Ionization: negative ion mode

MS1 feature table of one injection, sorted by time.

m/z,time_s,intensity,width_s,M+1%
821.131,371,3.3e1,9,-
761.189,372,4.4e1,10,-
861.255,372,3.3e1,8,-
144.899,372,2.2e1,13,-
707.259,373,4.7e1,12,-
795.300,373,2.9e1,6,-
140.902,373,1.8e1,16,-
599.246,375,5.4e1,8,-
563.340,375,4.1e1,6,-
559.120,377,5.6e1,15,-
561.330,377,5.0e1,24,-
684.096,377,4.0e1,9,-
499.211,377,2.6e1,5,-
703.076,378,5.7e1,7,-
1257.404,378,5.4e1,6,-
592.141,378,4.9e1,6,-
755.149,378,4.9e1,9,-
621.095,378,3.8e1,7,-
694.275,378,3.7e1,10,-
806.157,378,3.6e1,7,-
580.077,378,2.6e1,7,-
623.089,379,5.7e1,6,-
619.089,379,5.2e1,5,-
113.025,379,4.4e1,6,-
1053.348,379,3.4e1,8,-
225.114,379,3.4e1,5,-
1256.395,379,3.2e1,6,-
1161.450,380,4.5e1,11,-
1176.476,380,4.2e1,7,-
581.088,380,3.9e1,12,-
713.210,380,3.6e1,10,-
952.325,380,2.7e1,4,-
1039.398,381,6.0e1,10,-
931.234,381,5.4e1,4,-
1057.346,381,5.3e1,7,-
1069.323,382,5.6e1,7,-
538.189,383,5.8e1,27,-
649.273,383,4.9e1,6,-
771.164,383,4.7e1,7,-
959.385,383,2.7e1,7,-
